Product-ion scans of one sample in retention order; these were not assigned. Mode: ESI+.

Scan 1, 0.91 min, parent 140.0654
      Mass        int
    51.017         19
    54.031         12
    77.031         20
    78.045         21
    85.009         13
    87.016         20
    89.034         49
    90.044         17
    93.043         23
    96.037          9
   101.037          9
   115.047        100
   117.054         38
   128.040         10

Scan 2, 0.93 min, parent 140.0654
      Mass        int
    52.996         11
    53.011          2
    70.025          5
    75.095          5
    80.989          3
    81.053          8
    96.075         47
    97.067          7
   106.069          3
   112.107          2
   114.031          1
   115.055          5
   124.080          2
   140.066        100

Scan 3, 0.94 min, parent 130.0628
      Mass        int
    51.020        100
    52.024          8
    58.063         71
    59.073          4
    65.037          6
    66.042          4
    75.024          4
    77.036         97
    78.042          8
    79.049          3
   101.035          4
   103.052          9
   114.027          4
   117.055          4

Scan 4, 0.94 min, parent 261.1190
      Mass        int
    70.063         33
   107.045          3
   131.029          2
   136.073         22
   137.075          5
   147.043          5
   154.067          3
   155.078          8
   198.049          6
   202.031          2
   204.040          2
   233.123          3
   233.137          2
   261.120        100

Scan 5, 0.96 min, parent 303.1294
      Mass        int
   150.050          2
   152.061          1
   167.797          1
   185.037          1
   195.085          6
   225.096          2
   226.106          1
   255.295          1
   258.001          1
   271.073          1
   285.124         15
   286.124          8
   287.115          1
   303.133        100

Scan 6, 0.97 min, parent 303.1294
      Mass        int
    61.028         15
   109.027          5
   115.051          6
   182.083          7
   193.075         11
   195.047          4
   195.091        100
   196.095         11
   197.066          4
   206.083          8
   207.089         14
   208.100          6
   213.102          4
   219.087          7

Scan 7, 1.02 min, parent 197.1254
      Mass        int
    55.043         58
    70.053         40
    72.069         92
   100.064         45
   115.047         42
   124.098         34
   138.042         12
   169.122        100
   170.117         26

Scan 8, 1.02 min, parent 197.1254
      Mass        int
    55.043         28
    57.012          4
    58.058          4
    70.054        100
    71.055          7
    71.064          9
    72.070         16
    73.073          7
    80.040          6
    82.054          5
    85.016          5
   154.057          6
   169.063          4
   170.061          6

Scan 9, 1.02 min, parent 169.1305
      Mass        int
    55.009         10
    57.059         24
    70.055        100
    83.029         10
    96.068         15
   113.107          8
   115.042          5
   118.056         11
   124.098         36
   125.025          5
   141.122         10
   142.052          7
   143.996         11
   152.095          9

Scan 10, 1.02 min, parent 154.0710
      Mass        int
    57.060         47
    60.040         33
    70.054        100
    73.028         97
    82.054         29
    83.035         17
    85.054         19
   100.010         23
   109.091         33
   112.063         41
   114.032         97
   128.072         32
   140.056         28
   140.065         22

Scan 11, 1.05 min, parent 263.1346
      Mass        int
    72.077         16
   135.049         18
   136.069         27
   157.093         11
   195.049         23
   198.959         12
   218.122          9
   235.136         31
   236.082         12
   236.135         13
   237.132          8
   247.074         20
   249.096         24
   263.133        100

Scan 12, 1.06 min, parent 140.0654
      Mass        int
    55.932         15
    63.017         61
    64.021         29
    65.033         20
    77.035         12
    81.042         18
    87.017         28
    89.034        100
    90.041         50
    91.048         22
   102.042         11
   113.032         30
   114.039         44
   115.051         38

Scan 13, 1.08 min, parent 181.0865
      Mass        int
    56.962         54
    70.062         41
   125.068        100
   127.055         23
   128.059         19
   137.059         39
   140.103          6
   154.063        100
   154.089         19
   166.119         32
   179.055         12

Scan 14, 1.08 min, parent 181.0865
      Mass        int
    55.015          9
    56.962         11
    68.045         14
    70.063         26
    82.061         10
    84.039         17
   100.019         18
   108.121         24
   125.069         39
   127.051         18
   153.056         10
   154.061        100
   155.062         18
   168.060         21

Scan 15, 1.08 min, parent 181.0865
      Mass        int
    63.019         13
    70.062        100
    77.034         14
    84.042         10
    93.053         13
    98.055         17
   101.035         27
   125.068         20
   127.051         65
   128.044         13
   141.046         13
   153.053         11
   154.064         15
   179.054         10

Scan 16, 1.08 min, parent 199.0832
      Mass        int
    70.061          7
    91.051         13
   102.087          5
   127.031         12
   154.059          6
   156.995         20
   172.854          6
   172.989          4
   173.867         10
   181.074         53
   182.073         10
   183.075         10
   183.087          7
   199.083        100

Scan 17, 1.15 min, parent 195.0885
      Mass        int
    98.994          3
   115.052         13
   142.057         18
   143.048          8
   154.064          9
   158.072          5
   167.052         11
   178.021         11
   178.046          2
   180.059          6
   195.085        100

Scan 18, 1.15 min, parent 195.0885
      Mass        int
    89.032         10
   102.024          8
   115.047        100
   140.042         48
   141.043         18
   151.053          6
   166.057          8
   167.060         11
   168.067          7
   169.066          9
   184.057          6
   185.061          8
   193.064          5
   195.088          8

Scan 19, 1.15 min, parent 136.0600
      Mass        int
    54.028         18
    55.029          9
    56.043         25
    81.928          5
    91.047          6
    92.018         24
    92.041          4
    94.031          8
    95.063          8
   108.035          5
   109.045         10
   109.069         23
   119.029        100
   120.030         14

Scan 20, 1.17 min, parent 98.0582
      Mass        int
    53.033          7
    54.028          1
    55.035          2
    55.928          2
    56.941          4
    57.041          5
    67.973          4
    68.044         11
    69.053          3
    70.061        100
    71.062          3
    81.048          1
    98.055         22

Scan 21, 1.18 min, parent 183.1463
      Mass        int
    69.052          2
    70.060         50
    71.080          3
    72.080          4
    86.091          3
    87.094          2
   126.122          4
   127.076          2
   138.121         44
   139.124          6
   141.131          2
   155.149         40
   156.146          4
   183.143        100

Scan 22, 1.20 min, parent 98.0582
      Mass        int
    53.041          2
    54.035          2
    55.053          1
    61.932          1
    68.050          3
    69.971          3
    70.065        100
    71.034          5
    71.067          4
    72.069          3
    72.934          7
    80.057          3
    98.060         79

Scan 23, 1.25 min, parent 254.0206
      Mass        int
    95.025         89
   140.068        100
   164.085         17
   167.075         14
   194.126         60
   197.082         23
   214.008         27
   219.144         21
   229.132         43
   237.159         93
   239.121         13
   251.890         29

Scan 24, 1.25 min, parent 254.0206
      Mass        int
    70.063         42
    92.072         24
    96.084         69
   123.068         34
   130.125         28
   140.071         57
   163.126         37
   165.142        100
   177.143         64
   190.088         36
   192.156         28
   219.150         77
   223.091         22
   237.153         22

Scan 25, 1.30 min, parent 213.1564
      Mass        int
    55.027         14
    72.018          9
    72.052        100
    73.054         17
    83.016          7
    84.050         21
    86.066         55
    87.070          8
   100.043         34
   114.058         18
   140.109         52
   168.106         12
   172.073         11
   185.128         11

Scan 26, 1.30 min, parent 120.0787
      Mass        int
    50.996         15
    65.010         18
    67.024         10
    77.009         75
    78.002          4
    80.019          4
    81.024          4
    91.023         18
    92.016          9
    93.042         12
    94.043          9
    96.050          9
   103.023        100
   104.028          8

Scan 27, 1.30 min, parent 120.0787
      Mass        int
    49.990         11
    50.999         42
    54.008          2
    62.994          7
    65.011         28
    68.001          4
    74.892          6
    74.994          5
    77.010        100
    77.049          2
    78.015         12
    91.023         27
   103.025         13

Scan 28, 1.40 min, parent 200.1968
      Mass        int
    88.075          5
   105.038          3
   156.100          2
   156.993          7
   157.875          4
   158.049          3
   162.057          6
   172.039         49
   172.143          3
   174.042         10
   175.122          3
   175.964          6
   187.083          3
   200.200        100

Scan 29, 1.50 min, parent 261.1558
      Mass        int
    86.066         82
    89.007          6
    94.031         10
   112.998          9
   120.048        100
   121.053         11
   170.067         16
   188.112         10
   189.119          4
   216.106         22
   233.129         50
   234.131          3
   243.080          7
   245.056          5

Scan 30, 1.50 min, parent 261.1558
      Mass        int
    69.041          8
    86.067         75
    87.069         12
   113.003          4
   114.059         12
   120.048        100
   170.077          4
   176.046          5
   188.108         28
   189.110         12
   216.095          4
   217.103          5
   233.122          9
   244.077          5

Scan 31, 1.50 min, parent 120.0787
      Mass        int
    66.012         18
    68.008         10
    77.010         31
    81.018          2
    91.024          8
    92.016         12
    93.040         15
    94.011         23
    94.039          7
    95.918          3
   102.015          3
   102.923          9
   103.023        100
   104.024         13

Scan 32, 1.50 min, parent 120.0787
      Mass        int
    50.998         20
    53.013          5
    65.010          9
    67.000         12
    77.009         51
    91.023         34
    92.029          3
    93.039         10
    94.010         13
    94.031          3
   103.023        100
   104.026         13
   105.042          3
   107.051          5

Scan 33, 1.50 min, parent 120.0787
      Mass        int
    50.998         92
    52.002         17
    54.007         18
    65.011         41
    67.001         16
    74.994         17
    77.010        100
    78.016         26
    91.023         37
    92.023          7
    94.962          6
   102.013          6
   104.019         11
   118.032         18

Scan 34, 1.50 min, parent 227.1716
      Mass        int
    57.040         54
    82.041         62
    86.065         90
   105.039         63
   114.009         59
   114.056         56
   140.014        100
   158.022         66
   159.051         53
   170.039         93
   182.060         65
   188.078         65
   201.026         65
   212.049         70

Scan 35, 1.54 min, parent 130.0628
      Mass        int
    50.013          7
    51.021         17
    58.065        100
    59.062         10
    59.072          8
    73.025          7
    75.006          4
    77.037         64
    89.041         13
    90.045          6
   103.052          5
   105.069          5
   117.058         10
   118.055          4

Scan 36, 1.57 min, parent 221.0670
      Mass        int
    66.024          1
   105.035          1
   155.102          3
   175.122          1
   179.075          3
   194.081          2
   208.033          2
   221.070        100

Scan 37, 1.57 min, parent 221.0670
      Mass        int
    93.068          3
    99.047          7
   130.029          4
   138.103          3
   155.105          3
   159.115          3
   162.016          3
   166.032          3
   167.059          3
   177.054          3
   182.062          6
   193.077          4
   195.078          5
   221.071        100

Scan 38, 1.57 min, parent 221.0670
      Mass        int
   104.970         29
   115.056         35
   121.023         34
   139.056         88
   140.051         54
   165.057         50
   166.065         86
   167.061        100
   169.075         31
   171.050         35
   192.071         39
   193.076         49
   194.072         34
   206.090         30

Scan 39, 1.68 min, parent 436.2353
      Mass        int
   120.042         79
   124.035         49
   136.041         39
   170.042        100
   173.056         52
   203.125         33
   209.122         55
   221.116         36
   238.133         37
   257.156         33
   261.130         36
   266.122         32
   319.197         48
   418.230         74

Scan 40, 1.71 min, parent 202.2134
      Mass        int
    62.060         10
    82.059          5
   121.064          5
   131.049         12
   160.070          8
   184.197          9
   184.209          6
   187.064          2
   187.088          2
   202.217        100

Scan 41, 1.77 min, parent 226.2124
      Mass        int
    86.057         20
   100.075         28
   117.067          4
   157.063         18
   159.114          3
   169.075          4
   173.130          8
   174.062          8
   181.157          5
   186.087          7
   189.044          2
   208.168         16
   210.177          7
   226.215        100

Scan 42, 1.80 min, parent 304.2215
      Mass        int
    58.063         52
    77.040         74
    81.070         47
    91.056         73
   109.086        100
   115.054         75
   118.061         63
   120.078         77
   121.062         48
   158.996         50
   162.078         50
   167.055         59
   204.166         49
   264.034         48

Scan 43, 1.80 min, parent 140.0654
      Mass        int
    57.936         22
    58.065         27
    66.032         13
    72.938         26
    74.014          9
    80.995         25
    81.054         27
    88.028         23
    96.080        100
    97.086         36
   115.056         34
   116.046         41

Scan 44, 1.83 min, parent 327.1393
      Mass        int
   111.076         24
   144.076          9
   148.036          8
   225.070          8
   268.112         12
   283.056         18
   294.113          6
   294.234         11
   298.113          7
   309.130         65
   310.131         26
   311.056         10
   311.077         10
   327.143        100

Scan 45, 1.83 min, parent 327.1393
      Mass        int
   124.073         21
   164.107         24
   180.006         72
   267.085         65
   268.092         29
   272.078         33
   281.046         40
   283.060         28
   284.162         22
   292.092         25
   301.195         22
   309.133        100
   309.188         25
   310.133         30

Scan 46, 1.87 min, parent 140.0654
      Mass        int
    52.997         11
    57.066          5
    69.060          2
    69.983          3
    72.046          5
    80.992          2
    81.051          8
    82.070          2
    95.084          3
    96.078         46
   115.055          4
   124.927          4
   128.063          3
   140.068        100

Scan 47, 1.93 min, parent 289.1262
      Mass        int
    79.057         27
    81.066         63
    89.078         27
    93.069         28
   125.069         22
   127.053         22
   142.062         16
   161.066         39
   202.047         27
   207.081         22
   218.076         17
   219.095         17
   232.092         41
   233.106        100

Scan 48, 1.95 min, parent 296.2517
      Mass        int
   180.084        100

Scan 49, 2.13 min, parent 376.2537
      Mass        int
    57.070        100
    94.040          3
    97.073          6
   102.090          4
   110.098          5
   116.983          4
   125.070         14
   185.084          4
   209.127         17
   219.116          4
   219.132          6
   224.104          4
   275.174         11
   290.155          4

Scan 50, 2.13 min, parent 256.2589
      Mass        int
    57.071          2
    62.058          7
    88.073          5
   122.098          8
   122.910          2
   140.068          6
   143.089          6
   158.101          3
   167.072          4
   198.222          2
   214.871          2
   239.167          2
   250.287          4
   256.262        100

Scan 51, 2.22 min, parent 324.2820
      Mass        int
   108.079          2
   138.088         14
   149.095         11
   173.124         11
   199.083          8
   204.098          8
   283.172          5
   307.215          1
   324.287        100

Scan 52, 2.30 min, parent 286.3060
      Mass        int
    57.069          3
    62.062         10
    71.083          4
    74.063          2
    85.097          3
   121.098          2
   139.109          3
   174.182          7
   212.240         17
   228.231          2
   230.246         81
   231.250         25
   268.301          1
   286.310        100

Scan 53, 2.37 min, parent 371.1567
      Mass        int
    89.062          9
   106.086          8
   133.086          9
   142.120          6
   159.109          5
   219.112          4
   231.061          5
   237.130          3
   244.269          3
   313.236          4
   327.185          4
   353.316          4
   357.096          4
   371.161        100

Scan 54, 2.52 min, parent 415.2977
      Mass        int
   221.069         18
   251.043          5
   398.330         10
   415.295        100

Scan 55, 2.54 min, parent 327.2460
      Mass        int
   327.254        100

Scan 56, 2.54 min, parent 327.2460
      Mass        int
    99.120         24
   106.085        100
   106.888         38
   274.270         16
   312.330         42

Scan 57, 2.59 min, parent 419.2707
      Mass        int
    57.067          9
    58.070          5
    71.082          4
    85.099          3
    89.058         11
   127.033          3
   133.082          5
   239.154          2
   265.178          8
   299.200          2
   319.226          2
   333.290          2
   402.251          3
   419.271        100

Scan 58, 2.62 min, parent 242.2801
      Mass        int
    55.055         21
    57.072        100
   129.066         33
   212.011         12

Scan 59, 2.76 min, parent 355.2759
      Mass        int
   156.834        100

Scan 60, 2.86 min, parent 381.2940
      Mass        int
    73.032         36
    97.101        100
   172.114         36
   265.248         25
   375.197         12

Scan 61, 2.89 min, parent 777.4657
      Mass        int
    59.052          3
   163.109          3
   176.990          3
   396.202          4
   431.261          3
   437.299          1
   644.428          1
   709.460          3
   709.518          6
   713.453          1
   716.412          4
   722.347          4
   733.534          2
   777.474        100

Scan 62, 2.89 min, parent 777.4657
      Mass        int
   101.083         44
   119.086         68
   124.029         67
   140.963         67
   201.012         51
   226.960         56
   308.078         81
   340.107         72
   533.113         78
   538.394         35
   706.494         66
   737.490        100
   759.485         39
   761.153         52

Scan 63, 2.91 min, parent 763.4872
      Mass        int
   132.943          1
   173.964          2
   256.116          1
   298.731          1
   301.194          1
   321.394          1
   322.213          1
   327.755          1
   424.523          1
   533.335          1
   623.824          1
   695.592          1
   725.491          1
   763.497        100

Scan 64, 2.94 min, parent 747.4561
      Mass        int
   564.020          3
   747.467        100

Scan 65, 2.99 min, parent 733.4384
      Mass        int
    59.053         71
   103.071         53
   269.720          7
   358.379        100
   422.452         43
   548.381         69
   569.731         53
   662.366         46
   677.351         38
   679.130         51
   699.449         21

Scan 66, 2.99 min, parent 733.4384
      Mass        int
    57.915         49
    59.047         44
    99.004         48
   108.085        100
   157.080         57
   205.158         66
   266.069         56
   369.268         92
   405.212         61
   429.073         61
   538.145         47
   543.364         50
   576.380         66
   718.424         55

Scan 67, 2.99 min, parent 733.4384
      Mass        int
    59.052         46
    74.068         12
    79.016         22
    80.049         15
    83.046         26
   127.073         15
   165.126         15
   179.150         12
   282.104         24
   334.186         17
   353.091         16
   501.338         18
   639.405         21
   733.443        100

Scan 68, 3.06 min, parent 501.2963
      Mass        int
   485.350          2
   501.300        100

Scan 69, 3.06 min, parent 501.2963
      Mass        int
    57.069          1
    73.044          2
   145.959          3
   165.094          1
   191.046          9
   247.130          1
   247.195          3
   265.961          2
   296.956          1
   374.141          2
   437.364          3
   458.504          2
   501.302        100

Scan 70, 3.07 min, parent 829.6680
      Mass        int
   187.903          1
   219.181          1
   358.241          2
   364.123          2
   409.198          5
   663.852          2
   678.860          2
   763.967          1
   829.677        100

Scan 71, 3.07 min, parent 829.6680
      Mass        int
    81.032          5
   170.089          2
   199.055          2
   380.178          5
   476.968          2
   548.672          1
   559.120          2
   686.381          4
   695.802          3
   718.568          2
   773.440          1
   786.970          1
   815.344          2
   829.677        100

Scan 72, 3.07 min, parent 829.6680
      Mass        int
    59.050         14
    71.083          6
   117.089          3
   194.998          4
   219.171          9
   220.175          3
   248.051          3
   409.413          3
   418.255          4
   511.418          5
   551.478          3
   555.413          4
   775.443          3
   829.676        100

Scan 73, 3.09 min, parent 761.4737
      Mass        int
   761.401          1
   761.484        100
   761.700          1
   761.968          1

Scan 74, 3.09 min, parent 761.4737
      Mass        int
   761.484        100

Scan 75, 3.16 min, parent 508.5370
      Mass        int
    58.064         51
    83.084         61
    89.060        100
   115.072         65
   230.215         40
   284.293         40
   492.428         37

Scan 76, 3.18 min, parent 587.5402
      Mass        int
   252.159        100

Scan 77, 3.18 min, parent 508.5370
      Mass        int
    58.073         88
    73.064         27
    89.059         25
   102.090         50
   117.089         33
   134.094         90
   157.152         20
   177.117        100
   185.188         26
   256.263         74
   274.253         58
   283.261         64
   284.290         22
   379.305         91

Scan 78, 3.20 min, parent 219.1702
      Mass        int
    55.057         22
    67.052         36
    69.068         25
    79.053         81
    81.069         39
    91.052         24
   105.068        100
   116.062         46
   118.068         49
   119.083         51
   130.076         25
   141.065         37
   169.098         32
   191.068         16

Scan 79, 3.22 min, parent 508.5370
      Mass        int
    83.090          4
   102.097          2
   141.090          3
   178.118          1
   245.215          3
   282.786          2
   375.815          2
   465.007          1
   491.421          2
   492.429          2
   495.390          2
   506.585          1
   508.542        100

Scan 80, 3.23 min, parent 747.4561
      Mass        int
   747.468        100

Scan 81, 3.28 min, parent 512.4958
      Mass        int
    88.074        100
   228.228         50
   256.266         87
   269.239         47
   283.264         84
   346.303         24
   377.261         13
   430.908         17
   450.300         14
   450.462         35
   496.394         18
   497.386         34
   509.655         17

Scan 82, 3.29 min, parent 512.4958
      Mass        int
    58.066          1
    72.093          2
   209.117          2
   256.261         26
   257.274          2
   269.250          3
   270.251          2
   274.271          4
   283.264         24
   284.262         12
   319.221          2
   451.460          3
   483.407          2
   512.501        100

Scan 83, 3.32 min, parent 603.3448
      Mass        int
   157.098          1
   601.724          1
   603.354        100

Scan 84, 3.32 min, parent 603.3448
      Mass        int
   308.246          1
   342.303          1
   405.138          1
   412.371          1
   495.272          1
   589.395          1
   603.352        100

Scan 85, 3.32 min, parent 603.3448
      Mass        int
    86.098         10
    89.059         12
    90.975         10
   134.049          4
   172.115          9
   279.183         10
   323.082          6
   324.305          7
   327.227          8
   341.344          6
   358.104          4
   387.228          4
   549.077          5
   603.350        100

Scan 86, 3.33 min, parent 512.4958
      Mass        int
    57.071         14
    71.083         12
   102.090         15
   143.102          9
   177.120         13
   228.235         12
   256.263        100
   257.270         25
   274.269         20
   275.279         11
   283.261         77
   284.260         19
   311.300          9
   450.459          8

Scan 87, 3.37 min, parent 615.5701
      Mass        int
    81.033          2
    95.087          2
   387.303          1
   400.335          2
   430.341          1
   476.306          1
   599.521          1
   612.518          1
   613.349          1
   615.579        100

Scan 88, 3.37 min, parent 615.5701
      Mass        int
    71.083          2
    85.063          2
   141.124          2
   156.174          2
   265.976          2
   289.274          1
   358.930          2
   388.250          1
   401.296          1
   414.348          1
   500.410          1
   613.256          1
   613.289          1
   615.578        100

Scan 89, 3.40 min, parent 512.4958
      Mass        int
    71.083          3
   177.109          4
   254.193          3
   255.229          4
   256.084          3
   256.263         18
   257.260          3
   258.176          2
   283.260         26
   284.263         16
   285.259          2
   376.251          3
   481.292          4
   512.500        100

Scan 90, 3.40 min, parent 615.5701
      Mass        int
   253.211          1
   258.155          1
   265.963          1
   390.099          1
   521.408          1
   612.278          1
   613.273          1
   615.578        100

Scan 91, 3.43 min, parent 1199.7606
      Mass        int
  1196.019          2
  1199.768        100

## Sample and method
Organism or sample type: Antarctic bacteria
Instrument: Agilent QTOF
Preparation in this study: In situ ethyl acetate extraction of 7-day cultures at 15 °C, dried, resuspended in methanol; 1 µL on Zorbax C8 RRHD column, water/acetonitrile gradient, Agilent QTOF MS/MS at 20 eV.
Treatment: sodium nitroprusside (SNP)
Project: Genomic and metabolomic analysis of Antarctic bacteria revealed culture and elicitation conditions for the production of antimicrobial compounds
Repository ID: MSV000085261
